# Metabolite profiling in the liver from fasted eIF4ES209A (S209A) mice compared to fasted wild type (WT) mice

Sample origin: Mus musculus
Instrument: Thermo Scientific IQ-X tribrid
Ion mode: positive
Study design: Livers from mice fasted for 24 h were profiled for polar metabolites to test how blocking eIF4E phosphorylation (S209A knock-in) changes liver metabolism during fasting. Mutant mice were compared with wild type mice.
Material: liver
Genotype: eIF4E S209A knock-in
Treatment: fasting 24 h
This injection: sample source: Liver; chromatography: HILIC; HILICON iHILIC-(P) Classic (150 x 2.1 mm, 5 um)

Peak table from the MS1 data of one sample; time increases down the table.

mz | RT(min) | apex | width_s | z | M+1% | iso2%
356.262 | 1.93 | 2.4e5 | 10 | - | - | -
371.327 | 1.93 | 2.2e5 | 9 | - | - | -
558.261 | 1.93 | 2.1e5 | 7 | - | - | -
112.852 | 1.93 | 2.0e5 | 7 | - | - | -
384.311 | 1.93 | 1.6e5 | 10 | - | - | -
499.260 | 1.93 | 1.5e5 | 10 | - | - | -
130.335 | 1.93 | 1.4e5 | 9 | - | - | -
112.854 | 1.93 | 1.1e5 | 6 | - | - | -
112.963 | 1.93 | 1.1e5 | 7 | - | - | -
110.185 | 1.95 | 4.5e5 | 7 | - | - | -
104.107 | 1.95 | 2.9e5 | 17 | - | - | -
110.188 | 1.95 | 2.7e5 | 7 | - | - | -
110.296 | 1.95 | 2.5e5 | 7 | - | - | -
468.369 | 1.95 | 2.1e5 | 9 | - | - | -
436.254 | 1.95 | 1.7e5 | 7 | - | - | -
493.445 | 1.95 | 1.5e5 | 9 | - | - | -
110.299 | 1.95 | 1.3e5 | 7 | - | - | -
186.112 | 1.95 | 8.4e4 | 13 | - | - | -
707.428 | 1.97 | 4.4e5 | 12 | 1 | 41 | -
228.051 | 1.97 | 3.8e5 | 4 | - | - | -
444.369 | 1.97 | 3.5e5 | 9 | - | - | -
392.280 | 1.97 | 3.4e5 | 9 | 1 | 39 | -
620.364 | 1.97 | 2.6e5 | 9 | - | - | -
341.093 | 1.97 | 1.7e5 | 7 | - | - | -
358.296 | 2.00 | 3.1e5 | 7 | - | - | -
245.138 | 2.00 | 1.9e5 | 6 | - | - | -
492.309 | 2.00 | 1.8e5 | 7 | - | - | -
219.134 | 2.00 | 1.7e5 | 6 | - | - | -
267.134 | 2.00 | 1.6e5 | 6 | - | - | -
963.639 | 2.00 | 1.3e5 | 4 | - | - | -
462.321 | 2.00 | 1.3e5 | 9 | - | - | -
274.176 | 2.00 | 1.1e5 | 9 | - | - | -
490.292 | 2.00 | 1.0e5 | 6 | - | - | -
123.964 | 2.00 | 9.2e4 | 37 | - | - | -
332.262 | 2.00 | 8.5e4 | 6 | - | - | -
349.238 | 2.00 | 8.3e4 | 6 | - | - | -
778.538 | 2.00 | 6.8e4 | 21 | - | - | -
450.358 | 2.00 | 6.2e4 | 7 | - | - | -
540.366 | 2.02 | 3.4e5 | 9 | 1 | 37 | -
347.222 | 2.02 | 2.8e5 | 7 | - | - | -
114.091 | 2.02 | 2.8e5 | 7 | - | - | -
239.106 | 2.02 | 2.2e5 | 9 | - | - | -
356.280 | 2.02 | 2.0e5 | 7 | - | - | -
219.080 | 2.02 | 1.6e5 | 7 | - | - | -
240.232 | 2.02 | 1.6e5 | 6 | - | - | -
431.178 | 2.02 | 1.2e5 | 6 | - | - | -
86.096 | 2.02 | 8.3e4 | 13 | - | - | -
730.538 | 2.02 | 8.1e4 | 27 | - | - | -
227.128 | 2.02 | 7.5e4 | 13 | - | - | -
340.198 | 2.02 | 4.8e4 | 6 | - | - | -
84.396 | 2.02 | 4.5e4 | 21 | - | - | -
263.139 | 2.05 | 3.7e5 | 12 | - | - | -
429.180 | 2.05 | 3.3e5 | 9 | - | - | -
538.350 | 2.05 | 2.2e5 | 9 | - | - | -
328.231 | 2.05 | 2.0e5 | 7 | - | - | -
138.091 | 2.05 | 2.0e5 | 6 | - | - | -
204.105 | 2.05 | 1.9e5 | 6 | - | - | -
175.108 | 2.05 | 1.8e5 | 6 | - | - | -
436.306 | 2.05 | 1.6e5 | 6 | - | - | -
460.379 | 2.05 | 1.4e5 | 12 | - | - | -
330.246 | 2.05 | 1.3e5 | 7 | - | - | -
456.333 | 2.05 | 8.7e4 | 12 | - | - | -
532.412 | 2.05 | 8.4e4 | 21 | - | - | -
788.608 | 2.05 | 7.5e4 | 18 | - | - | -
446.363 | 2.05 | 7.2e4 | 12 | - | - | -
112.076 | 2.05 | 4.9e4 | 21 | - | - | -
453.344 | 2.07 | 4.1e5 | 7 | 1 | 26 | -
192.105 | 2.07 | 4.1e5 | 6 | - | - | -
90.037 | 2.07 | 3.4e5 | 6 | - | - | -
202.107 | 2.07 | 2.4e5 | 7 | - | - | -
181.026 | 2.07 | 2.3e5 | 6 | - | - | -
198.053 | 2.07 | 1.7e5 | 6 | - | - | -
83.060 | 2.07 | 1.6e5 | 9 | - | - | -
131.064 | 2.07 | 1.5e5 | 6 | - | - | -
318.173 | 2.07 | 8.4e4 | 6 | - | - | -
158.081 | 2.07 | 5.1e4 | 21 | - | - | -
425.240 | 2.07 | 5.1e4 | 6 | - | - | -
97.076 | 2.07 | 3.9e4 | 23 | - | - | -
512.335 | 2.10 | 3.6e5 | 10 | 1 | 28 | -
534.320 | 2.10 | 3.1e5 | 9 | 1 | 29 | -
446.400 | 2.10 | 2.7e5 | 10 | 1 | 35 | -
302.306 | 2.10 | 1.9e5 | 9 | 1 | 26 | -
116.053 | 2.10 | 1.5e5 | 6 | - | - | -
301.119 | 2.10 | 1.5e5 | 6 | - | - | -
300.192 | 2.10 | 1.3e5 | 6 | - | - | -
250.155 | 2.10 | 1.2e5 | 7 | - | - | -
74.060 | 2.10 | 1.1e5 | 7 | - | - | -
176.038 | 2.10 | 9.3e4 | 7 | - | - | -
228.123 | 2.10 | 8.1e4 | 10 | - | - | -
319.177 | 2.10 | 7.8e4 | 6 | - | - | -
393.224 | 2.10 | 6.6e4 | 9 | - | - | -
585.270 | 2.10 | 4.9e4 | 9 | - | - | -
144.102 | 2.10 | 4.0e4 | 15 | - | - | -
340.249 | 2.12 | 3.5e5 | 7 | - | - | -
606.349 | 2.12 | 2.4e5 | 9 | 1 | 36 | -
678.363 | 2.12 | 2.0e5 | 9 | 1 | 34 | -
426.322 | 2.12 | 1.6e5 | 7 | - | - | -
260.161 | 2.12 | 1.4e5 | 6 | - | - | -
330.264 | 2.12 | 1.4e5 | 7 | - | - | -
237.123 | 2.12 | 1.3e5 | 7 | - | - | -
443.233 | 2.12 | 8.8e4 | 10 | - | - | -
270.316 | 2.12 | 7.9e4 | 6 | - | - | -
184.133 | 2.12 | 7.4e4 | 9 | - | - | -
848.457 | 2.12 | 6.3e4 | 7 | - | - | -
216.123 | 2.15 | 3.8e5 | 7 | - | - | -
187.108 | 2.15 | 3.6e5 | 6 | - | - | -
204.069 | 2.15 | 3.2e5 | 9 | - | - | -
219.113 | 2.15 | 3.0e5 | 4 | - | - | -
160.097 | 2.15 | 2.8e5 | 7 | - | - | -
235.129 | 2.15 | 2.8e5 | 6 | - | - | -
89.060 | 2.15 | 2.5e5 | 6 | - | - | -
353.220 | 2.15 | 2.5e5 | 7 | - | - | -
198.113 | 2.15 | 2.3e5 | 6 | - | - | -
330.203 | 2.15 | 2.2e5 | 10 | - | - | -
410.291 | 2.15 | 1.9e5 | 6 | - | - | -
432.384 | 2.15 | 1.7e5 | 7 | - | - | -
275.106 | 2.15 | 1.6e5 | 9 | - | - | -
262.165 | 2.15 | 1.5e5 | 6 | - | - | -
164.038 | 2.15 | 1.3e5 | 7 | - | - | -
322.111 | 2.15 | 1.2e5 | 4 | - | - | -
220.064 | 2.15 | 1.1e5 | 6 | - | - | -
133.086 | 2.15 | 1.0e5 | 10 | - | - | -
225.135 | 2.15 | 8.0e4 | 6 | - | - | -
141.091 | 2.15 | 7.1e4 | 7 | - | - | -
166.086 | 2.15 | 7.0e4 | 10 | - | - | -
562.280 | 2.15 | 6.8e4 | 6 | - | - | -
510.320 | 2.15 | 5.8e4 | 7 | - | - | -
213.113 | 2.15 | 4.5e4 | 12 | - | - | -
180.102 | 2.15 | 3.9e4 | 21 | - | - | -
194.997 | 2.15 | 3.0e4 | 23 | - | - | -
304.158 | 2.17 | 4.8e5 | 4 | - | - | -
276.199 | 2.17 | 4.6e5 | 4 | - | - | -
281.150 | 2.17 | 3.5e5 | 6 | - | - | -
206.048 | 2.17 | 2.9e5 | 6 | - | - | -
382.260 | 2.17 | 2.8e5 | 4 | - | - | -
564.295 | 2.17 | 2.5e5 | 4 | - | - | -
428.301 | 2.17 | 2.4e5 | 6 | - | - | -
132.102 | 2.17 | 2.2e5 | 9 | - | - | -
380.257 | 2.17 | 2.2e5 | 6 | - | - | -
172.097 | 2.17 | 2.1e5 | 7 | - | - | -
602.390 | 2.17 | 2.0e5 | 6 | - | - | -
267.134 | 2.17 | 1.9e5 | 6 | - | - | -
190.090 | 2.17 | 1.9e5 | 6 | - | - | -
210.080 | 2.17 | 1.8e5 | 6 | - | - | -
302.233 | 2.17 | 1.8e5 | 6 | - | - | -
188.074 | 2.17 | 1.6e5 | 7 | - | - | -
169.134 | 2.17 | 1.6e5 | 13 | - | - | -
326.208 | 2.17 | 1.5e5 | 7 | - | - | -
634.316 | 2.17 | 1.5e5 | 4 | - | - | -
206.085 | 2.17 | 1.3e5 | 6 | - | - | -
223.108 | 2.17 | 1.3e5 | 6 | - | - | -
308.091 | 2.17 | 1.3e5 | 7 | - | - | -
231.124 | 2.17 | 1.0e5 | 16 | - | - | -
244.154 | 2.17 | 9.8e4 | 7 | - | - | -
147.055 | 2.17 | 7.8e4 | 14 | - | - | -
174.113 | 2.17 | 5.7e4 | 10 | - | - | -
260.149 | 2.17 | 5.6e4 | 8 | - | - | -
164.074 | 2.17 | 5.5e4 | 7 | - | - | -
433.333 | 2.17 | 5.1e4 | 6 | - | - | -
202.144 | 2.17 | 4.9e4 | 12 | - | - | -
209.165 | 2.17 | 4.2e4 | 9 | - | - | -
112.051 | 2.19 | 4.3e5 | 12 | - | - | -
170.118 | 2.19 | 3.9e5 | 6 | - | - | -
402.286 | 2.19 | 3.4e5 | 6 | - | - | -
214.107 | 2.19 | 2.9e5 | 6 | - | - | -
600.375 | 2.19 | 2.6e5 | 7 | 1 | 46 | -
526.293 | 2.19 | 2.0e5 | 7 | - | - | -
188.128 | 2.19 | 1.5e5 | 6 | - | - | -
480.309 | 2.19 | 1.3e5 | 6 | - | - | -
478.293 | 2.19 | 1.1e5 | 7 | - | - | -
146.081 | 2.19 | 1.1e5 | 20 | - | - | -
574.359 | 2.19 | 1.1e5 | 8 | - | - | -
248.164 | 2.19 | 1.0e5 | 9 | - | - | -
830.568 | 2.19 | 9.1e4 | 19 | 1 | 51 | -
286.176 | 2.19 | 8.2e4 | 6 | - | - | -
130.050 | 2.19 | 8.1e4 | 11 | - | - | -
144.048 | 2.19 | 7.8e4 | 6 | - | - | -
462.395 | 2.19 | 7.3e4 | 12 | - | - | -
327.141 | 2.19 | 7.1e4 | 5 | - | - | -
836.609 | 2.19 | 5.2e4 | 18 | - | - | -
125.082 | 2.19 | 4.7e4 | 13 | - | - | -
269.108 | 2.19 | 4.6e4 | 21 | - | - | -
578.284 | 2.19 | 4.3e4 | 6 | - | - | -
131.118 | 2.19 | 2.9e4 | 15 | - | - | -
256.075 | 2.22 | 3.2e5 | 17 | 1 | 13 | -
206.139 | 2.22 | 2.9e5 | 14 | - | - | -
583.324 | 2.22 | 2.3e5 | 9 | - | - | -
570.283 | 2.22 | 1.7e5 | 9 | 1 | 30 | -
400.270 | 2.22 | 1.7e5 | 6 | - | - | -
740.522 | 2.22 | 1.6e5 | 8 | 1 | 45 | -
766.534 | 2.22 | 1.6e5 | 8 | - | - | -
790.538 | 2.22 | 1.4e5 | 12 | - | - | -
183.113 | 2.22 | 1.3e5 | 11 | - | - | -
742.537 | 2.22 | 1.2e5 | 6 | - | - | -
716.522 | 2.22 | 1.1e5 | 12 | - | - | -
204.123 | 2.22 | 1.1e5 | 11 | - | - | -
792.553 | 2.22 | 1.1e5 | 9 | - | - | -
546.283 | 2.22 | 1.0e5 | 6 | - | - | -
356.244 | 2.22 | 8.9e4 | 6 | - | - | -
572.343 | 2.22 | 8.0e4 | 8 | - | - | -
